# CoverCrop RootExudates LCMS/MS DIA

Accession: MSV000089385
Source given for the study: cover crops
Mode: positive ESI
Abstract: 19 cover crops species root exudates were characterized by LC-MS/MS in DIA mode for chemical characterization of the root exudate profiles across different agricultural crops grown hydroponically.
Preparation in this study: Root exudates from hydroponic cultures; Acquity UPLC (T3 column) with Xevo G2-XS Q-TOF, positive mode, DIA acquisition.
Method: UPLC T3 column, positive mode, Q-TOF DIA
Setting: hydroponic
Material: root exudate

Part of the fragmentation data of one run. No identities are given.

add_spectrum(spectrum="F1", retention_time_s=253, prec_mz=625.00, mz=np.array([525.2892,526.2938,541.2625,133.0867,539.2678,503.3069,377.2152,254.0816,89.0599,184.0742,391.1936,527.2943]), relInt=np.array([100,17,12,8,6,5,4,4,3,3,3,3]))

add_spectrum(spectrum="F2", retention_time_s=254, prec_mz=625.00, mz=np.array([525.2883,526.2914,539.2678,503.2099,541.2625,133.0867,620.3992,377.2146,391.1947,184.0737,527.2923,407.2245,308.2222,138.0552,503.3068,540.2710,525.5201,91.0544,120.0812]), relInt=np.array([100,22,16,9,9,6,6,6,5,5,5,4,4,4,4,3,3,3,3]))

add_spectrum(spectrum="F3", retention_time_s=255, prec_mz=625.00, mz=np.array([525.2885,503.2103,539.2678,526.2917,620.3995,184.0739,391.1936,377.2149,407.2248,308.2219,431.1899,120.0812,541.2635,138.0553,91.0546,504.2143,435.2198,104.1075,135.0810,149.0243,255.0666,385.2200,115.0544,86.0969,161.0617,540.2698,421.2389,105.0703,133.0852,621.4031,128.0625,287.0553,527.2944,253.0512,166.0855,301.1188]), relInt=np.array([100,37,23,22,15,14,11,11,10,9,9,9,9,9,8,8,7,7,6,6,6,6,6,6,5,5,5,5,5,4,4,4,4,4,4,4]))

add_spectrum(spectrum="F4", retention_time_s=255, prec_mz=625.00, mz=np.array([503.2100,525.2879,184.0739,620.3989,377.2139,391.1926,149.0241,431.1885,539.2670,120.0811,308.2224,91.0544,104.1072,504.2142,421.2390,435.2200,138.0553,526.2908,115.0547,255.0660,135.0811,407.2245,105.0704,385.2188,287.0562,161.0603,466.2188,86.0965,128.0622,609.3107,121.0294,147.0457,201.0486,131.0846,301.1195,166.0853]), relInt=np.array([100,90,43,40,32,28,27,26,25,25,24,23,21,21,21,20,19,18,18,18,18,15,14,14,14,14,13,13,13,12,12,11,11,10,10,10]))

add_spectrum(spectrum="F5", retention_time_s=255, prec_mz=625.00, mz=np.array([503.2100,184.0737,149.0241,377.2147,620.3988,104.1071,120.0810,525.2873,308.2227,91.0543,135.0807,466.2199,421.2402,391.1935,435.2195,255.0658,431.1886,121.0290,115.0547,105.0702,609.3081,385.2180,86.0965,128.0626,453.2332,504.2135,442.2344,161.0608,166.0850,287.0551,77.0391,467.2349,365.1193,621.4023,119.0863,301.1180]), relInt=np.array([100,95,76,70,69,53,47,42,41,40,40,40,39,38,32,32,31,31,30,26,25,25,24,23,23,22,22,21,21,21,20,19,19,19,18,18]))

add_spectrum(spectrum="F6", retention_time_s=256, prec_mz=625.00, mz=np.array([184.0734,149.0237,620.3996,377.2142,104.1074,365.1210,466.2202,135.0811,503.2097,308.2219,91.0543,121.0289,120.0811,391.1928,609.3093,380.2904,115.0537,421.2400,105.0700,385.2198,255.0661,435.2204,86.0969,358.2589,161.0611,204.9816,621.4026,287.0564,77.0387,442.2358,453.2299,184.1341,133.0648,147.0451,130.0664,128.0622]), relInt=np.array([100,94,74,70,61,53,49,47,41,40,37,37,36,29,28,28,26,25,25,24,24,23,23,21,21,21,20,20,20,19,18,18,18,18,17,17]))

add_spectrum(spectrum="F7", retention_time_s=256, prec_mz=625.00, mz=np.array([365.1212,149.0238,620.3997,184.0735,380.2903,377.2147,104.1071,308.2227,466.2204,121.0289,135.0809,120.0810,91.0542,609.3107,358.2585,115.0548,621.4038,204.9811,385.2193,366.1255,105.0703,86.0964,301.1188,287.0552,391.1937,184.1339,162.0228,161.0616,77.0389,255.0673,147.0450,166.0869,362.2807,119.0859,207.0657,133.0651]), relInt=np.array([100,81,70,66,50,42,38,36,32,31,31,27,26,23,21,20,20,19,19,17,17,17,16,16,16,15,15,15,14,14,13,13,13,13,13,12]))

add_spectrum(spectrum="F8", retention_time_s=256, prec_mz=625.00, mz=np.array([365.1209,149.0239,380.2912,620.3992,184.0736,308.2226,121.0288,366.1248,621.4017,377.2140,104.1070,91.0542,301.1184,120.0812,609.3091,204.9816,135.0809,358.2587,287.0555,385.2192,466.2212,381.2942,148.0404,362.2803,105.0702,115.0546,204.0667,184.1339,147.0448,162.0237,161.0603,86.0964,207.0668,77.0391,391.1933,508.2983]), relInt=np.array([100,45,44,44,26,22,17,16,14,14,14,14,13,13,12,12,11,11,11,10,10,9,9,9,8,8,8,8,8,7,7,7,7,7,7,7]))

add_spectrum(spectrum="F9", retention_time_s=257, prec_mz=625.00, mz=np.array([365.1212,380.2912,620.3997,149.0237,366.1251,308.2224,184.0737,121.0288,301.1182,621.4023,362.2798,609.3100,91.0546,120.0815,148.0410,381.2934,287.0555,204.9812,377.2145,385.2191,358.2588,147.0452,204.0667,104.1072,391.1938,161.0606,184.1339,105.0708,397.1370,115.0546,135.0816,133.0655,166.0861,207.0669,77.0387,86.0965]), relInt=np.array([100,39,30,29,18,15,13,11,10,9,9,9,9,8,8,8,7,7,7,6,6,6,6,6,6,6,5,5,5,5,5,5,5,5,5,4]))

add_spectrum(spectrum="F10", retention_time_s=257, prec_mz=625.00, mz=np.array([365.1208,380.2908,620.3994,149.0238,366.1251,308.2228,362.2803,381.2944,121.0287,621.4025,184.0736,609.3088,91.0547,120.0815,377.2137,301.1177,287.0553,204.9814,161.0609,292.1925,358.2585,147.0448,250.1810,391.1938,148.0398,204.0662,385.2189,115.0542,184.1337,133.0657,105.0698,419.1886,77.0389,104.1074,207.0661,162.0272]), relInt=np.array([100,41,25,23,17,12,9,9,8,8,8,7,7,6,6,6,6,6,5,5,5,5,4,4,4,4,4,4,4,4,4,4,4,4,4,3]))

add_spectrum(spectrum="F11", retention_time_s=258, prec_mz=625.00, mz=np.array([365.1211,380.2910,149.0238,620.3995,366.1252,308.2225,609.3096,121.0289,362.2803,381.2943,621.4022,184.0733,377.2140,91.0543,204.9815,120.0815,161.0604,358.2585,287.0554,292.1912,133.0655,419.1894,301.1158,184.1335,105.0706,250.1800,508.2988,77.0390,207.0660,391.1939,147.0446,385.2203]), relInt=np.array([100,34,22,21,17,13,8,8,8,7,7,6,5,5,5,4,4,4,4,4,4,4,3,3,3,3,3,3,3,3,3,3]))

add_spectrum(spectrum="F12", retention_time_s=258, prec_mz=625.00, mz=np.array([365.1209,149.0236,380.2906,620.3993,366.1247,308.2221,121.0288,609.3102,358.2588,621.4032,184.0737,508.2986,204.9808,184.1334,362.2804,381.2936,91.0546,419.1890,377.2144,120.0813,161.0607,290.2123,207.0654,287.0547,357.0193,309.2242,365.3144,292.1921,77.0386]), relInt=np.array([100,24,22,19,17,15,9,8,7,6,6,6,6,6,5,5,5,5,4,4,4,4,4,4,3,3,3,3,3]))

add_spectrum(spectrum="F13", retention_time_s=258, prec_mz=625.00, mz=np.array([365.1210,149.0235,620.3994,366.1246,308.2226,358.2589,380.2912,508.2995,121.0286,184.1332,621.4024,184.0737,609.3083,204.9809,419.1885,91.0543,166.1224,207.0667,161.0607,120.0808,282.0770,285.1300,363.0692,357.0181,475.3258,287.0547,360.2651,365.3143,431.0907]), relInt=np.array([100,24,21,16,14,12,12,9,9,8,7,6,6,6,5,4,4,4,4,4,4,4,3,3,3,3,3,3,3]))

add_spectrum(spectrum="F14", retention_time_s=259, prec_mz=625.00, mz=np.array([365.1212,620.3998,149.0236,366.1250,358.2594,508.2993,621.4031,308.2227,184.1333,121.0289,184.0742,282.0771,431.0911,419.1891,380.2911,475.3254,91.0545,204.9808,285.1302,161.0604,166.1227,120.0811,363.0700,609.3100,360.2648,287.0565,207.0660,365.3146]), relInt=np.array([100,27,22,17,11,11,9,9,9,8,6,6,5,5,5,5,5,5,4,4,4,4,3,3,3,3,3,3]))

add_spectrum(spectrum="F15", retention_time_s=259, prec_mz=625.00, mz=np.array([365.1210,620.3995,366.1250,149.0238,621.4029,508.2986,358.2592,431.0917,475.3251,282.0767,121.0290,184.1335,285.1296,308.2228,184.0736,91.0547,301.0961,120.0813,161.0603,419.1913,365.3144]), relInt=np.array([100,28,17,14,10,8,7,6,6,6,6,5,5,5,5,4,4,4,3,3,3]))

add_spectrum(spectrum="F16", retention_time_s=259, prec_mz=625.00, mz=np.array([365.1208,620.3994,366.1248,475.3257,149.0235,621.4026,431.0907,508.2986,285.1297,282.0762,184.0739,91.0543,365.3140,120.0811,301.0967]), relInt=np.array([100,21,18,7,7,7,5,5,5,5,4,4,3,3,3]))

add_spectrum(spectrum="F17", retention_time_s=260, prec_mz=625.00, mz=np.array([365.1211,366.1245,620.3988,475.3244,621.4021,365.3141,282.0760,431.0909,149.0234,569.3129,277.0690,508.2987]), relInt=np.array([100,19,13,6,4,4,4,4,4,3,3,3]))

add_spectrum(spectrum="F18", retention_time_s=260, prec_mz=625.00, mz=np.array([365.1212,366.1243,620.3991,569.3139,475.3253,365.3140,149.0235,282.0769,277.0689,431.0908,621.4016,583.2931,367.1273]), relInt=np.array([100,21,12,9,5,4,4,4,4,4,3,3,3]))

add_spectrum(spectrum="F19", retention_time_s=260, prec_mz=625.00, mz=np.array([365.1213,569.3142,366.1245,620.3992,570.3175,583.2935,149.0237,508.2994,621.4023,365.3140,431.0908,282.0767,277.0685,475.3254]), relInt=np.array([100,24,20,14,6,5,5,5,4,4,4,4,4,3]))

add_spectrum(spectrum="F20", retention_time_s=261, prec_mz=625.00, mz=np.array([365.1209,569.3145,620.3994,366.1247,570.3174,508.2995,583.2936,149.0236,621.4028,431.0909,282.0765,585.2894,184.0734,215.0705,279.1182,584.3087,365.3142,91.0545,120.0815,133.0876,571.3195]), relInt=np.array([100,55,21,17,14,11,8,7,7,7,6,6,4,4,4,4,4,3,3,3,3]))

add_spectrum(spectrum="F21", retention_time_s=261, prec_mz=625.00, mz=np.array([569.3145,365.1209,620.3992,570.3171,508.2993,583.2936,585.2903,431.0911,282.0768,366.1250,621.4028,149.0235,409.1833,571.3190,133.0880,584.3080,279.1187,509.3027,184.0736,91.0543,120.0815,215.0714,161.0604,204.9811,547.3318,328.0649,115.0543,164.0710]), relInt=np.array([100,59,28,25,18,11,10,10,10,10,9,8,6,6,5,5,5,5,5,5,5,5,4,4,4,3,3,3]))

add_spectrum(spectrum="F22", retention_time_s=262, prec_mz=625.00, mz=np.array([569.3146,570.3179,620.3995,365.1213,508.2993,431.0914,282.0766,585.2908,583.2938,621.4026,149.0238,409.1835,571.3199,584.3080,328.0651,184.0737,133.0861,279.1190,91.0544,161.0607,120.0812,322.0624,509.3020,547.3321,385.1034,204.9815,366.1249]), relInt=np.array([100,25,25,18,15,14,14,10,10,8,7,6,5,5,5,5,5,4,4,4,4,4,4,4,4,4,3]))

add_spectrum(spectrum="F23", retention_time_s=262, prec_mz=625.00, mz=np.array([569.3146,570.3176,620.3998,282.0768,431.0914,585.2903,508.2995,583.2933,328.0646,621.4022,385.1029,322.0621,149.0231,365.1210,571.3200,584.3112,279.1189,133.0870,184.0732,432.0944,204.9813,261.0514,91.0546,409.1835,283.0797,547.3326,120.0810,161.0602]), relInt=np.array([100,25,24,23,22,11,11,10,8,8,7,6,6,6,6,5,5,5,5,5,5,5,4,4,4,4,4,3]))

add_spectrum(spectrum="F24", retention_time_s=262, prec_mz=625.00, mz=np.array([569.3145,431.0911,570.3179,282.0765,620.3994,585.2897,328.0644,583.2935,508.2995,322.0618,385.1029,621.4023,149.0234,571.3202,204.9812,432.0943,133.0874,184.1337,279.1188,283.0807,261.0508,584.3107,184.0734,547.3328,91.0543,120.0814,285.0878,269.0703]), relInt=np.array([100,25,25,25,23,11,9,9,8,7,7,7,6,6,6,5,5,5,5,5,5,5,5,4,4,4,3,3]))

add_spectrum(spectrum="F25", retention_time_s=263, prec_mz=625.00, mz=np.array([569.3142,570.3174,431.0910,282.0763,620.3995,585.2891,184.1334,508.2986,571.3199,583.2937,328.0639,133.0865,385.1028,279.1189,621.4020,149.0233,322.0623,204.9807,285.0882,569.5554,547.3328,432.0946,166.1231]), relInt=np.array([100,25,16,14,14,11,6,6,6,5,5,5,4,4,4,4,4,4,4,3,3,3,3]))

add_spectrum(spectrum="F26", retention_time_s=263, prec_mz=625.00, mz=np.array([569.3141,570.3170,585.2882,620.3989,184.1331,431.0911,282.0762,571.3192,508.2988,133.0862,583.2931,547.3325,569.5551,279.1194,166.1228,284.2224]), relInt=np.array([100,26,11,7,7,6,6,6,5,5,4,4,4,3,3,3]))

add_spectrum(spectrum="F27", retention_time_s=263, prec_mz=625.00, mz=np.array([569.3147,570.3176,585.2888,184.1335,620.3995,583.2938,571.3201,133.0865,508.2991,547.3334,166.1229,284.2230,569.5557,279.1196]), relInt=np.array([100,26,11,9,7,7,6,5,4,4,4,4,4,3]))

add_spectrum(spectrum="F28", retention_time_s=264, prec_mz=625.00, mz=np.array([569.3142,570.3171,184.1333,583.2934,620.3990,585.2898,166.1227,284.2225,571.3195,133.0865,547.3323,621.4027,508.2991,279.1196,584.2988,308.2218,569.5554]), relInt=np.array([100,25,16,13,13,10,8,7,6,6,4,4,4,4,4,4,4]))

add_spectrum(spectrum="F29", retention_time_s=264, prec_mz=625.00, mz=np.array([569.3141,184.1333,620.3992,570.3173,583.2932,166.1225,284.2220,585.2902,621.4027,308.2222,279.1177,202.1441,91.0546,133.0876,184.0739,584.3014,120.0813,449.3087,571.3216,185.1361,435.2188,121.1012,385.2201,341.1566,105.0699,93.0701,547.3315,131.0848,208.1120,342.9899,115.0549,479.2454,508.2979,421.2407,138.1278,287.0552]), relInt=np.array([100,43,32,25,21,21,19,11,10,9,7,7,7,7,7,7,6,6,5,5,5,5,5,5,4,4,4,4,4,4,4,4,4,3,3,3]))

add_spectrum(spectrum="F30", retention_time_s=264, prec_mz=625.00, mz=np.array([184.1334,569.3134,166.1228,284.2223,620.3987,308.2223,583.2939,202.1439,570.3171,208.1115,185.1356,184.0733,621.4017,91.0542,120.0811,341.1573,121.1000,449.3085,435.2195,105.0702,138.1275,93.0698,131.0847,421.2395,279.1187,342.9889,285.2253,122.0974,148.1129,190.1595,81.0705,79.0545,385.2184,115.0542,584.3032,363.0681]), relInt=np.array([100,58,51,45,37,18,17,16,15,13,12,12,11,11,11,10,10,10,9,9,8,8,8,8,8,7,7,7,7,7,7,6,6,6,6,6]))
